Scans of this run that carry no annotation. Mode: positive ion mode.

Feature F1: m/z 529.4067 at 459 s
dominant (over 20%): 477.349 472.470 276.271 253.188 245.180 230.168 229.203 145.101 123.095 115.024

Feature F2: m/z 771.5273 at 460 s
dominant (over 20%): 685.431 495.257 314.166 109.075 108.081
intermediate (5 to 20%): 686.482 519.253 315.159 176.049 110.077

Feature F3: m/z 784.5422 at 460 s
dominant (over 20%): 122.097
intermediate (5 to 20%): 608.371 607.389 496.272 495.264 439.189 383.141 124.088 123.095
minor (up to 5%): 608.412

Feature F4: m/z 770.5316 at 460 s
dominant (over 20%): 685.432 551.317 439.194 437.258 109.088 109.074 108.082
intermediate (5 to 20%): 727.383 314.164 106.065

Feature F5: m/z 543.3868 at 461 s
dominant (over 20%): 543.385
intermediate (5 to 20%): 541.450 541.316 515.320 460.388 432.199 367.181 321.653 289.296 214.117

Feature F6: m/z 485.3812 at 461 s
dominant (over 20%): 485.377 483.363 482.420 435.329 399.132 347.237 275.702 168.073 147.117 142.072

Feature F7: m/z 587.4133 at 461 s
dominant (over 20%): 587.407 583.899 550.518 448.441 363.275 278.097 245.170 243.143 219.176 197.117

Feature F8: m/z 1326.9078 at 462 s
dominant (over 20%): 664.454 663.453 608.393 607.389 551.328 496.269 495.266
intermediate (5 to 20%): 665.454 552.329 439.204

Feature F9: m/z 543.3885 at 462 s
dominant (over 20%): 543.384 540.501 540.417 466.291 403.189 331.174 316.321 282.746 217.115 203.111

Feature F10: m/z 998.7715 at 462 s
dominant (over 20%): 664.461 663.452 608.387 607.391 552.333 551.322 496.271 495.263 439.201 333.192

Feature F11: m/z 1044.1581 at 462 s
dominant (over 20%): 693.422 692.915 692.415 691.916 691.409 647.415 383.306 380.304
intermediate (5 to 20%): 685.430 664.329

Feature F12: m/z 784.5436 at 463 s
dominant (over 20%): 122.097
intermediate (5 to 20%): 685.435 551.326 495.260 439.204 383.139 125.091 124.086 123.096 107.072

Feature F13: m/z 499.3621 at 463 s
dominant (over 20%): 499.358
intermediate (5 to 20%): 497.288 470.300 303.855 261.160 206.100 192.193 171.074 156.075 121.013

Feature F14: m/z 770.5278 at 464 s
dominant (over 20%): 685.441 440.222 439.197 314.156 109.076 108.082
intermediate (5 to 20%): 686.442 551.345 495.267 438.286

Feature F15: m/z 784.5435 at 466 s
dominant (over 20%): 122.098
intermediate (5 to 20%): 608.388 607.392 551.323 495.266 124.089 123.096 107.073
minor (up to 5%): 496.271 439.211

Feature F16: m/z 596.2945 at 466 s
dominant (over 20%): 596.293 593.394 593.149 587.535 497.280 365.242 312.336
intermediate (5 to 20%): 520.451 498.263 325.698

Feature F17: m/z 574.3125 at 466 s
dominant (over 20%): 537.314 487.201 445.204 417.221 347.179 322.206 259.170 212.173 150.103 116.017

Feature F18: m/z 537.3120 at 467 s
dominant (over 20%): 537.309
intermediate (5 to 20%): 495.286 426.927 419.235 383.143 373.785 368.299 329.088 318.789 218.113

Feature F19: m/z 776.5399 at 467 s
dominant (over 20%): 694.006 664.447 663.459 607.388 551.322 496.267 495.265 439.202 114.092
intermediate (5 to 20%): 383.135

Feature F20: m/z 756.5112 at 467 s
dominant (over 20%): 754.837 686.433 685.423 537.292 383.138 327.958 100.077 95.085 94.065
intermediate (5 to 20%): 551.433

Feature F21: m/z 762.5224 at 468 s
dominant (over 20%): 664.459 607.391 607.304 553.332 552.320 551.340 495.266 439.197 327.076 100.073

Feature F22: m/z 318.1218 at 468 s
dominant (over 20%): 318.121 316.120 260.055 234.060 232.059 197.083 156.017 154.016 128.004 119.082

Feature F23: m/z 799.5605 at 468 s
dominant (over 20%): 137.111 136.113
intermediate (5 to 20%): 797.495 797.402 795.544 506.305 138.101 136.078 134.095 101.101

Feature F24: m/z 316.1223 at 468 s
dominant (over 20%): 300.099 260.060 232.043 167.035 154.021 133.065 126.009 119.085 107.051 96.897

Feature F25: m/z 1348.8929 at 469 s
dominant (over 20%): 686.438 685.434
intermediate (5 to 20%): 687.438
minor (up to 5%): 688.449

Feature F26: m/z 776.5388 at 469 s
dominant (over 20%): 608.386 607.395 552.329 551.322 496.266 495.265 439.202 114.092
intermediate (5 to 20%): 664.451 663.453

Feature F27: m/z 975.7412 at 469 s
dominant (over 20%): 975.735 685.436 608.381 607.386 316.270 315.256 314.255 313.225 311.802 67.908

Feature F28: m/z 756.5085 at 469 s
dominant (over 20%): 686.435 685.437 647.411 495.276 94.065
intermediate (5 to 20%): 709.446 686.180 459.320 353.138 95.066

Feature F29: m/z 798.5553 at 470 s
dominant (over 20%): 137.111 136.113
intermediate (5 to 20%): 795.542 795.497 685.440 495.268 439.188 357.208 138.118 134.097

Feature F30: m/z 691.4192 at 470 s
dominant (over 20%): 688.439 687.441
intermediate (5 to 20%): 689.447 680.644 645.419 620.391 503.702 439.336 363.179 340.338

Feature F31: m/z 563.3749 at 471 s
dominant (over 20%): 563.369 561.398 271.160 150.098
intermediate (5 to 20%): 561.380 521.374 394.054 308.168 150.970 121.087

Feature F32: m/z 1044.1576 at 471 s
dominant (over 20%): 1004.638 693.915 693.404 692.415 691.912 691.413 685.434 648.422 647.415 383.274

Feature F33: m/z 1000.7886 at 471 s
dominant (over 20%): 664.451 663.452 608.390 607.385 552.327 551.330 497.262 496.271 495.262 439.203

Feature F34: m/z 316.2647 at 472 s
dominant (over 20%): 316.263 302.246 301.233 300.229
intermediate (5 to 20%): 286.204 230.153 229.863 189.154 154.021 135.083

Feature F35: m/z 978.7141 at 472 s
dominant (over 20%): 975.727 317.263 316.261
intermediate (5 to 20%): 976.745 552.336 440.201 319.176 318.266 314.195 313.238

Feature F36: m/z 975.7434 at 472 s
dominant (over 20%): 975.738 316.262
intermediate (5 to 20%): 686.448 685.426 552.330 551.345 317.268 313.229 309.132 85.054

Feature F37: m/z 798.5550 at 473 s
dominant (over 20%): 137.109 136.113
intermediate (5 to 20%): 796.553 685.449 552.330 496.272 495.263 134.095 122.086 106.069

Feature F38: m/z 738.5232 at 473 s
dominant (over 20%): 735.477 698.471 608.381 607.397 551.333 495.270 440.213 439.200 383.135 377.391

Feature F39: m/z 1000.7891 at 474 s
dominant (over 20%): 664.457 663.443 608.391 607.382 551.323 496.264 495.263 439.199 340.160 338.207

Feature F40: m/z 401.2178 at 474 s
dominant (over 20%): 352.674 347.005 332.080 278.083 271.111 208.046 191.140 174.007 147.117 105.071

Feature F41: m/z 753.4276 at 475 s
dominant (over 20%): 686.438 685.438 94.066
intermediate (5 to 20%): 750.472 712.782 693.960 692.408 687.430 647.411 173.121

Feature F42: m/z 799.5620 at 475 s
dominant (over 20%): 137.110 136.113
intermediate (5 to 20%): 797.363 685.401 663.448 607.389 496.273 383.126 136.018 107.074

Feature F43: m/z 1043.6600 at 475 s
dominant (over 20%): 692.917 692.406 691.915 691.411 647.421
intermediate (5 to 20%): 720.383 694.407 693.419 385.295 383.267

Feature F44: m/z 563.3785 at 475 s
dominant (over 20%): 561.697 561.384 560.381 535.072 491.422 472.413 371.265 363.233 259.070 159.113

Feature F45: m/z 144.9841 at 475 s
dominant (over 20%): 131.963 123.965 121.973 115.065 105.957 103.956

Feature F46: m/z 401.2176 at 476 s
dominant (over 20%): 353.673 352.676 280.078 278.084 262.059 253.105 252.039 218.042 209.049 191.141

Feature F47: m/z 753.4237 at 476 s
dominant (over 20%): 750.529 692.401 691.914 686.439 685.431 647.431
intermediate (5 to 20%): 687.440 552.331 535.317 94.067

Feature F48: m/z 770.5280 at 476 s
dominant (over 20%): 685.438 109.079 108.081
intermediate (5 to 20%): 767.448 727.486 686.439 219.173 110.092 107.945 75.096

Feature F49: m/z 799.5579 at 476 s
dominant (over 20%): 137.109 136.112
intermediate (5 to 20%): 797.385 688.451 686.429 685.485 685.437 495.270 138.092 123.071

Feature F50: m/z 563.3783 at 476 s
dominant (over 20%): 561.394 561.353 481.284 453.864 307.100 238.089 223.139 187.995 155.037 120.866

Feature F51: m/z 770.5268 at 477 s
dominant (over 20%): 686.452 685.431 607.391 109.078 108.081
intermediate (5 to 20%): 607.255 551.329 495.259 396.242 80.874

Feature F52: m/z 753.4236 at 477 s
dominant (over 20%): 686.437 685.435
intermediate (5 to 20%): 749.575 692.412 691.904 687.429 648.402 647.421 551.326 94.066

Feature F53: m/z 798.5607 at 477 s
dominant (over 20%): 137.109 136.112
intermediate (5 to 20%): 795.521 686.441 663.464 551.324 495.258 383.123 134.095 121.090

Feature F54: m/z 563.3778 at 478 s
dominant (over 20%): 561.387 561.324 524.445 471.320 438.216 363.187 360.216 221.925 215.870 116.074

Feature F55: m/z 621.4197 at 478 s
dominant (over 20%): 621.418 525.868 343.081 99.918
intermediate (5 to 20%): 449.233 376.820 217.083 173.019 171.063 92.980

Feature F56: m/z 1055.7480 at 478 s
dominant (over 20%): 686.438 685.435 393.298
intermediate (5 to 20%): 687.440 394.300

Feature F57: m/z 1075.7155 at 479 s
dominant (over 20%): 686.438 685.434 413.266
intermediate (5 to 20%): 687.440 414.271
minor (up to 5%): 413.329 301.138

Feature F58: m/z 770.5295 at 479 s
dominant (over 20%): 685.430 551.368 495.261 109.077 108.082
intermediate (5 to 20%): 770.541 727.381 719.734 439.184 204.173

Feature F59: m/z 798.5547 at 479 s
dominant (over 20%): 413.267 137.108 136.113
intermediate (5 to 20%): 796.532 685.431 496.276 439.198 253.894 138.106 133.079

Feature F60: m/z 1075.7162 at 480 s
dominant (over 20%): 686.438 685.435 413.265
intermediate (5 to 20%): 687.441 414.265
minor (up to 5%): 688.444 415.277 301.139 189.013

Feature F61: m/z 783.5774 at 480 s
dominant (over 20%): 413.266 393.296 122.097
intermediate (5 to 20%): 551.328 495.264 414.265 394.297 124.088 123.095 107.071

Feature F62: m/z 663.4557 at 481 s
dominant (over 20%): 552.332 551.328 496.268 495.266 440.208 439.202 383.142 327.078
intermediate (5 to 20%): 607.390 384.143

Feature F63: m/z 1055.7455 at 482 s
dominant (over 20%): 687.443 686.432 685.433 394.301 393.300
intermediate (5 to 20%): 685.535 593.349 545.421 149.022 146.998

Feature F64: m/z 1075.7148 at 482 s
dominant (over 20%): 686.438 685.436 413.264
intermediate (5 to 20%): 687.439 417.318 415.311 414.317 413.329 411.308 410.347

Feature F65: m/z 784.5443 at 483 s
dominant (over 20%): 122.097
intermediate (5 to 20%): 607.396 439.199 124.086 123.095 107.072
minor (up to 5%): 685.440 551.325 495.265 440.203

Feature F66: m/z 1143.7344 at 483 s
dominant (over 20%): 686.436 685.435 481.284
intermediate (5 to 20%): 687.444 482.286
minor (up to 5%): 688.442

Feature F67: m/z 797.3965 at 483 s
dominant (over 20%): 797.396 795.544 459.302 403.240 347.176 291.114 136.113
intermediate (5 to 20%): 404.241 348.171 341.258

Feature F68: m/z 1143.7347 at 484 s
dominant (over 20%): 686.438 685.434 481.285
intermediate (5 to 20%): 687.438 482.285
minor (up to 5%): 688.436

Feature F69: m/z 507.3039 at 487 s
dominant (over 20%): 505.471 505.439 505.338 444.122 408.297 377.181 371.806 242.125 121.065 109.108

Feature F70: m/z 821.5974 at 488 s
dominant (over 20%): 821.598 685.443 685.391 429.264 373.197 282.951 168.140 162.127 161.107 129.991

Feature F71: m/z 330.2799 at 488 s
dominant (over 20%): 330.279 314.246
intermediate (5 to 20%): 315.254 300.231 245.175 202.122 164.107
minor (up to 5%): 307.097 305.199 230.154

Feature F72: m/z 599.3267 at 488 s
dominant (over 20%): 599.328 597.413 596.533 596.383 458.783 434.246 401.421 342.125 290.194 123.117

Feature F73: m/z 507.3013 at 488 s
dominant (over 20%): 507.307 505.329 504.442 473.340 465.153 322.821 246.162 184.892 134.102 121.100

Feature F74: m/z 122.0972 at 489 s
dominant (over 20%): 122.093 117.883 109.073 108.082 107.072 106.065 104.870 92.050
minor (up to 5%): 107.854

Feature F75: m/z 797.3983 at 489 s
dominant (over 20%): 797.396 795.542 347.174 136.113
intermediate (5 to 20%): 463.326 459.303 356.097 348.174 291.120 269.979

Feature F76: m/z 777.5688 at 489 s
dominant (over 20%): 777.567
intermediate (5 to 20%): 765.064 763.183 439.191 431.238 222.186 184.889 171.097 100.115 59.940

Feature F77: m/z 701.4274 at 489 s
dominant (over 20%): 701.420 646.365 505.290 361.326 360.320 355.069 269.240 265.988 223.068 219.190

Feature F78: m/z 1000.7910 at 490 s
dominant (over 20%): 664.457 663.448 608.391 607.389 552.330 551.327 496.270 495.263 439.202
intermediate (5 to 20%): 440.205

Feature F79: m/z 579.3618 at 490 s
dominant (over 20%): 507.293 506.293 505.287 450.228 449.221 394.156 393.162 337.101 315.120 259.057

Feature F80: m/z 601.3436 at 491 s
dominant (over 20%): 601.341
intermediate (5 to 20%): 599.444 599.321 515.266 328.160 264.189 235.055 155.054 122.099 109.100

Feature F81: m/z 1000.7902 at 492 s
dominant (over 20%): 665.448 664.455 663.451 608.394 607.394 552.330 551.328 496.269 495.264 439.205

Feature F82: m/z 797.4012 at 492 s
dominant (over 20%): 797.393 459.248
intermediate (5 to 20%): 795.539 681.762 536.815 403.237 347.178 320.861 251.313 233.760

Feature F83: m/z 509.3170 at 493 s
dominant (over 20%): 509.313 242.130 121.063
intermediate (5 to 20%): 506.341 469.381 312.235 269.149 243.128 233.225 135.093

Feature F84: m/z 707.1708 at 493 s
dominant (over 20%): 707.169
intermediate (5 to 20%): 705.478 361.021 357.064 344.017 285.010 282.042 281.060 267.997 207.026

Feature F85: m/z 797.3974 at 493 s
dominant (over 20%): 797.393 795.532
intermediate (5 to 20%): 794.517 733.539 359.133 337.941 241.937 192.975 139.153 136.111

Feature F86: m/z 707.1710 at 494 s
dominant (over 20%): 707.167
intermediate (5 to 20%): 705.497 705.458 357.066 341.015 301.062 285.015 283.052 282.052 209.027

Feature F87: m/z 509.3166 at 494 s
dominant (over 20%): 509.310 507.327 287.172 242.129 121.066
intermediate (5 to 20%): 322.174 275.078 171.058 130.888 104.976

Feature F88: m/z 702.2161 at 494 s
dominant (over 20%): 356.067 355.071 343.026 341.021 299.063 281.050 266.996 225.042 223.065 149.047

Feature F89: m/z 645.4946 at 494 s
dominant (over 20%): 645.490
intermediate (5 to 20%): 643.489 624.906 605.465 591.401 561.321 521.355 432.303 271.245 216.928

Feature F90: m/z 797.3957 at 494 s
dominant (over 20%): 797.397
intermediate (5 to 20%): 795.532 795.400 721.947 583.899 355.060 294.953 265.965 225.043 136.113

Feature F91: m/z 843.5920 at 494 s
dominant (over 20%): 813.572 756.494 755.500 727.501 503.426
intermediate (5 to 20%): 755.964 485.322 461.704 453.436 184.891

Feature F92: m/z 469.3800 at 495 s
dominant (over 20%): 469.379 267.336 266.156 232.171 231.117 191.191 179.175 146.141 135.125 123.040

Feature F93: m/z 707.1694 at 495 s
dominant (over 20%): 707.166 705.649 705.550 705.487 705.465 683.456 554.884 356.069 328.240 154.978

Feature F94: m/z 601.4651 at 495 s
dominant (over 20%): 601.462 328.164
intermediate (5 to 20%): 599.512 599.370 598.898 541.316 529.682 505.283 171.131 56.953

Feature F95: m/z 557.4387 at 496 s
dominant (over 20%): 557.437 555.460 525.280
intermediate (5 to 20%): 554.875 554.364 394.228 199.131 143.018 133.104 125.133

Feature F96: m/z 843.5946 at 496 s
dominant (over 20%): 843.587 757.485 756.605 756.503 755.500 727.490 427.031 375.203 370.258 352.342

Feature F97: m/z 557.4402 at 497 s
dominant (over 20%): 557.436 555.501
intermediate (5 to 20%): 555.537 543.415 375.322 203.099 201.166 184.894 181.943 108.084

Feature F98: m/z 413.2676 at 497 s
dominant (over 20%): 410.368 398.341 384.325 250.178 244.171 230.156 187.079 186.090 173.126 99.040

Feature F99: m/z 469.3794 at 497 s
dominant (over 20%): 469.386 467.383 410.358 372.221 347.046 337.297 264.144 181.031 129.990 123.115

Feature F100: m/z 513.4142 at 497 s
dominant (over 20%): 513.410 242.129 122.067 121.065
intermediate (5 to 20%): 511.358 255.158 226.161 205.195 178.228 159.117

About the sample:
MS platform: maXis
Dose: 10 µM
Extract: methanol
Run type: standard
Project: NIH Pharmacologically Active Library
MassIVE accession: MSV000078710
